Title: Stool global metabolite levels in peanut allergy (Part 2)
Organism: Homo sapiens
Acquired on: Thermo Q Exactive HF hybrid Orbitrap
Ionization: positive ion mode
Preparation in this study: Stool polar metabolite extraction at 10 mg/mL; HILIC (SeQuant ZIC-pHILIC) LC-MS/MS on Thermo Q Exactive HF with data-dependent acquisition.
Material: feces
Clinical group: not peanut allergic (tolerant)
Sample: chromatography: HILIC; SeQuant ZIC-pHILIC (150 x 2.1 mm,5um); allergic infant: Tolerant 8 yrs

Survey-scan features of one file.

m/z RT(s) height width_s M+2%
201.088 499 2.5e5 19 -
289.087 499 1.9e5 18 -
116.071 499 1.7e5 19 -
258.107 499 1.6e5 19 -
295.130 499 1.3e5 30 -
240.143 499 1.1e5 22 -
278.149 499 1.1e5 17 -
144.066 500 3.2e5 12 -
297.146 500 3.1e5 21 -
272.125 500 2.4e5 25 -
129.103 500 1.5e5 27 -
295.164 500 1.3e5 14 -
311.122 500 1.2e5 19 -
255.146 500 1.1e5 19 -
269.058 500 1.1e5 13 -
184.072 500 1.0e5 15 -
187.037 502 6.0e5 12 -
434.215 502 6.0e5 36 -
218.101 502 5.9e5 17 -
188.070 502 3.5e5 13 -
297.182 502 2.1e5 22 -
196.097 502 2.1e5 7 -
288.227 502 1.5e5 11 -
238.083 502 1.5e5 10 -
203.102 502 1.5e5 12 -
269.060 502 1.3e5 18 -
399.174 502 1.3e5 22 -
187.090 502 1.2e5 15 -
255.143 502 1.1e5 18 -
275.159 502 1.1e5 28 -
217.154 502 1.1e5 16 -
208.117 503 4.3e5 15 -
202.108 503 2.8e5 19 -
289.138 503 2.3e5 27 -
382.169 503 1.8e5 23 -
172.097 503 1.7e5 39 -
185.064 503 1.7e5 15 -
258.110 503 1.6e5 25 -
141.066 503 1.5e5 22 -
146.981 503 1.4e5 14 -
273.143 503 1.3e5 23 -
295.167 503 1.1e5 14 -
175.116 503 1.1e5 7 -
227.102 503 1.1e5 14 -
144.983 505 3.4e5 7 -
231.116 505 3.1e5 29 -
135.102 505 2.5e5 14 -
297.179 505 2.3e5 19 -
196.061 505 2.2e5 15 -
225.111 505 2.1e5 19 -
171.150 505 2.0e5 39 -
262.130 505 1.7e5 31 -
157.098 505 1.6e5 38 -
261.152 505 1.3e5 17 -
97.992 505 1.2e5 22 -
254.115 505 1.2e5 16 -
342.141 505 1.1e5 32 -
240.098 505 1.1e5 11 -
190.065 505 1.0e5 11 -
434.219 506 5.7e5 27 -
213.124 506 5.3e5 15 -
243.122 506 4.2e5 19 -
160.061 506 2.6e5 16 -
290.079 506 1.9e5 23 -
274.138 506 1.8e5 44 -
229.119 506 1.8e5 18 -
265.103 506 1.8e5 21 -
162.055 506 1.7e5 7 -
195.113 506 1.7e5 14 -
199.072 506 1.5e5 19 -
218.140 506 1.5e5 27 -
238.081 506 1.3e5 16 -
322.151 506 1.1e5 37 -
210.075 506 1.1e5 12 -
274.127 506 1.1e5 61 -
109.077 507 2.1e5 18 -
352.126 507 1.6e5 16 -
270.132 507 1.1e5 11 -
182.137 509 6.0e5 18 -
262.127 509 2.5e5 26 -
352.122 509 2.3e5 16 -
173.043 509 2.0e5 12 -
199.071 509 1.8e5 22 -
256.128 509 1.6e5 30 -
165.091 509 1.4e5 17 -
306.189 509 1.1e5 11 -
271.167 509 1.0e5 8 -
179.107 510 3.0e5 11 -
190.071 510 2.5e5 15 -
290.082 510 1.6e5 25 -
180.077 510 1.5e5 17 -
225.113 511 3.2e5 11 -
205.091 511 3.0e5 21 -
245.185 511 2.2e5 22 -
265.106 511 1.7e5 17 -
140.082 511 1.6e5 12 -
204.033 511 1.6e5 12 -
206.046 511 1.1e5 17 -
106.087 511 1.1e5 15 -
191.103 513 5.6e5 19 -
245.187 513 2.0e5 19 -
274.130 513 1.1e5 40 -
186.088 514 2.4e5 12 -
158.082 514 1.9e5 31 -
153.041 514 1.6e5 8 -
180.087 514 1.6e5 19 -
161.082 514 1.4e5 12 -
199.080 514 1.3e5 30 -
86.097 514 1.2e5 12 -
275.162 514 1.1e5 16 -
244.094 515 5.4e5 18 -
216.124 515 2.7e5 37 -
213.124 515 1.5e5 12 -
215.139 515 1.4e5 18 -
205.083 515 1.1e5 15 -
244.092 517 6.3e5 14 -
274.093 517 3.9e5 15 -
112.051 517 3.9e5 12 -
150.113 517 3.1e5 14 -
183.066 517 2.4e5 12 -
220.119 517 2.1e5 29 -
188.104 517 1.7e5 18 -
203.140 517 1.7e5 13 -
272.135 517 1.6e5 27 -
212.065 517 1.4e5 18 -
287.122 517 1.4e5 18 -
205.119 517 1.3e5 14 -
256.130 517 1.1e5 35 -
140.082 517 1.1e5 7 -
172.072 518 5.7e5 12 -
144.983 518 3.8e5 34 -
245.160 518 3.7e5 35 -
236.150 518 3.3e5 15 -
141.066 518 3.0e5 11 -
234.096 518 2.8e5 15 -
330.156 518 2.6e5 52 -
224.091 518 2.3e5 22 -
171.150 518 2.3e5 22 -
153.041 518 1.8e5 7 -
188.129 518 1.6e5 21 -
210.077 518 1.5e5 23 -
287.125 518 1.4e5 24 -
176.129 518 1.4e5 21 -
166.087 518 1.3e5 34 -
209.065 518 1.3e5 9 -
250.130 518 1.1e5 30 -
189.113 518 1.1e5 7 -
203.091 518 1.0e5 22 -
274.091 520 3.8e5 16 -
245.162 520 3.4e5 16 -
146.082 520 2.8e5 30 -
131.046 520 1.5e5 15 -
198.088 521 4.9e5 16 -
277.091 521 4.7e5 16 -
178.108 521 4.3e5 22 -
206.139 521 4.1e5 13 -
173.056 521 2.3e5 18 -
276.143 521 2.1e5 23 -
217.119 521 1.9e5 19 -
234.076 521 1.7e5 29 -
426.158 521 1.0e5 19 -
277.088 522 2.8e5 23 -
327.164 522 1.8e5 32 -
212.150 522 1.1e5 20 -
236.148 524 2.5e5 18 -
248.069 524 2.1e5 19 -
246.096 524 1.2e5 47 -
386.231 524 1.2e5 9 -
248.071 525 3.5e5 11 -
220.118 525 2.6e5 20 -
205.101 525 2.4e5 15 -
276.146 525 1.8e5 18 -
233.103 525 1.6e5 19 -
231.171 525 1.4e5 16 -
258.183 525 1.3e5 13 -
213.088 525 1.2e5 21 -
127.051 526 6.2e5 12 -
194.103 526 5.7e5 18 -
210.077 526 3.4e5 12 -
182.068 526 3.2e5 18 -
187.072 526 3.0e5 13 -
266.112 526 2.8e5 16 -
283.130 526 2.2e5 17 -
274.141 526 2.1e5 38 -
234.078 526 1.9e5 30 -
221.114 526 1.6e5 27 -
162.150 526 1.5e5 18 -
272.162 526 1.4e5 18 -
272.159 526 1.4e5 19 -
194.118 526 1.3e5 13 -
217.068 526 1.3e5 13 -
242.123 526 1.2e5 28 -
258.180 526 1.2e5 16 -
386.227 526 1.2e5 21 -
158.045 526 1.2e5 14 -
185.056 526 1.2e5 12 -
102.092 526 1.0e5 11 -
195.113 527 4.6e5 18 -
173.093 527 3.3e5 16 -
201.087 527 2.9e5 16 -
330.153 527 2.5e5 43 -
266.115 527 2.4e5 16 -
231.170 527 1.4e5 27 -
185.064 527 1.4e5 17 -
233.101 527 1.3e5 24 -
256.080 527 1.1e5 10 -
157.061 529 4.0e5 10 -
195.113 529 2.8e5 15 -
240.124 529 1.1e5 14 -
176.135 529 1.1e5 10 -
234.098 530 6.3e5 6 -
194.103 530 2.8e5 11 -
327.168 530 1.8e5 43 -
195.087 530 1.6e5 13 -
176.049 530 1.5e5 13 -
90.056 530 1.4e5 38 -
264.107 530 1.1e5 27 -
258.098 532 5.4e5 15 -
261.143 532 4.2e5 26 -
271.130 532 3.2e5 21 -
218.103 532 3.0e5 8 -
244.081 532 2.6e5 17 -
283.127 532 2.5e5 17 -
228.088 532 2.3e5 12 -
128.071 532 1.7e5 17 -
209.129 532 1.6e5 13 -
90.056 532 1.6e5 22 -
221.112 532 1.4e5 23 -
100.076 532 1.3e5 15 -
143.082 532 1.3e5 12 -
112.076 532 1.2e5 17 -
247.080 532 1.1e5 12 -
217.089 532 1.1e5 19 -
270.120 532 1.1e5 13 -
240.088 532 1.0e5 31 -
203.103 533 3.9e5 29 -
214.072 533 3.0e5 16 -
192.086 533 2.5e5 22 -
159.611 533 2.5e5 16 -
210.077 533 2.2e5 8 -
383.183 533 1.9e5 15 -
272.132 533 1.7e5 30 -
215.102 533 1.6e5 45 -
214.082 533 1.6e5 11 -
217.069 533 1.3e5 11 -
231.097 533 1.2e5 19 -
196.097 533 1.2e5 9 -
461.227 533 1.1e5 23 -
180.045 533 1.1e5 30 -
142.087 533 1.0e5 13 -
276.154 534 5.7e5 17 -
225.087 534 5.3e5 11 -
258.096 534 3.7e5 17 -
271.127 534 2.2e5 23 -
330.114 534 1.9e5 15 -
286.127 534 1.4e5 15 -
208.061 534 1.3e5 15 -
384.185 534 1.3e5 7 -
189.088 534 1.2e5 7 -
229.119 534 1.1e5 24 -
202.107 535 4.4e5 13 -
261.145 535 4.2e5 16 -
86.061 535 4.2e5 13 -
214.070 535 2.7e5 13 -
186.077 535 2.3e5 5 -
383.179 535 2.1e5 12 -
209.129 535 1.7e5 9 -
295.163 535 1.5e5 16 -
231.099 535 1.2e5 28 -
357.167 535 1.2e5 20 -
285.157 535 1.1e5 9 -
242.101 537 5.8e5 22 -
224.112 537 2.6e5 19 -
192.087 537 2.4e5 34 -
335.146 537 2.3e5 13 -
239.101 537 2.2e5 21 -
404.151 537 2.1e5 12 -
281.148 537 2.0e5 17 -
343.113 537 1.5e5 16 -
281.151 537 1.5e5 19 -
258.135 537 1.4e5 20 -
97.992 537 1.1e5 7 -
337.138 537 1.1e5 16 -
281.137 537 1.0e5 8 -
184.072 538 4.9e5 19 -
225.088 538 4.5e5 5 -
129.734 538 4.2e5 16 -
273.146 538 3.6e5 21 -
130.140 538 2.7e5 11 -
162.055 538 2.7e5 5 -
335.143 538 2.5e5 21 -
130.032 538 2.3e5 8 -
341.176 538 2.2e5 13 -
302.136 538 2.0e5 24 -
190.144 538 1.8e5 8 -
198.196 538 1.7e5 12 -
404.155 538 1.7e5 17 -
357.164 538 1.6e5 15 -
214.083 538 1.6e5 16 -
295.167 538 1.5e5 13 -
342.138 538 1.5e5 20 -
410.224 538 1.3e5 12 -
126.055 538 1.3e5 21 -
304.138 538 1.2e5 15 -
90.092 538 1.1e5 9 -
222.134 540 3.5e5 23 -
315.120 540 1.5e5 12 -
343.117 540 1.4e5 17 -
130.070 541 2.8e5 15 -
288.201 541 1.6e5 19 -
152.070 541 1.6e5 42 -
424.160 541 1.5e5 12 -
145.061 541 1.3e5 9 -
299.162 541 1.1e5 23 -
242.103 542 5.4e5 35 -
273.143 542 3.6e5 16 -
236.184 542 2.8e5 69 -
382.172 542 2.6e5 22 -
302.133 542 2.4e5 17 -
118.063 542 2.3e5 7 -
129.762 542 2.2e5 16 -
130.412 542 1.9e5 21 -
290.122 542 1.8e5 21 -
259.164 542 1.6e5 12 -
269.058 542 1.5e5 9 -
354.283 542 1.2e5 18 -
267.134 542 1.2e5 12 -
272.124 542 1.2e5 24 -
113.035 544 5.2e5 17 -
351.175 544 4.5e5 16 -
249.128 544 3.8e5 20 -
382.169 544 3.0e5 24 -
152.057 544 2.6e5 13 -
259.166 544 2.5e5 13 -
341.172 544 2.4e5 18 -
130.438 544 2.1e5 16 -
129.736 544 2.0e5 18 -
215.104 544 1.8e5 29 -
299.158 544 1.6e5 20 -
315.117 544 1.6e5 20 -
346.184 544 1.5e5 6 -
180.160 544 1.1e5 17 -
295.128 544 1.1e5 10 -
135.102 545 4.5e5 21 -
249.126 545 3.7e5 17 -
118.110 545 3.2e5 8 -
222.133 545 2.9e5 24 -
202.108 545 2.6e5 18 -
239.104 545 2.2e5 22 -
353.136 545 2.0e5 10 -
198.197 545 2.0e5 24 -
239.138 545 2.0e5 20 -
146.981 545 1.7e5 67 -
341.133 545 1.6e5 16 -
180.087 545 1.5e5 8 -
97.992 545 1.4e5 16 -
269.060 545 1.3e5 6 -
172.108 545 1.2e5 13 -
160.134 545 1.2e5 17 -
299.106 545 1.1e5 9 -
206.045 546 5.4e5 14 -
353.133 546 2.7e5 10 -
213.099 546 2.4e5 17 -
123.097 546 2.1e5 11 -
492.223 546 2.1e5 13 -
257.185 546 2.0e5 17 -
171.149 546 1.6e5 18 -
266.122 546 1.5e5 37 -
288.204 546 1.5e5 26 -
191.111 546 1.3e5 13 -
254.123 546 1.2e5 8 -
127.123 546 1.0e5 20 -
239.140 548 1.7e5 29 -
260.196 548 1.6e5 22 -
119.084 548 1.1e5 13 -
346.162 548 1.1e5 12 -
346.187 548 1.0e5 11 -
260.123 549 3.7e5 20 -
492.219 549 3.2e5 11 -
316.137 549 2.6e5 14 -
130.033 549 2.3e5 7 -
204.122 549 2.3e5 25 -
176.112 549 1.9e5 11 -
214.091 549 1.8e5 8 -
363.139 549 1.5e5 14 -
183.077 549 1.5e5 8 -
296.097 549 1.3e5 6 -
128.071 549 1.3e5 8 -
285.144 549 1.2e5 14 -
386.147 549 1.1e5 10 -
310.175 549 1.1e5 10 -
227.104 549 1.1e5 22 -
152.071 549 1.0e5 20 -
77.092 550 4.4e5 12 -
178.108 550 3.1e5 12 -
318.164 550 2.7e5 20 -
144.102 550 2.6e5 19 -
257.188 550 2.2e5 12 -
266.125 550 1.9e5 44 -
225.058 550 1.8e5 16 -
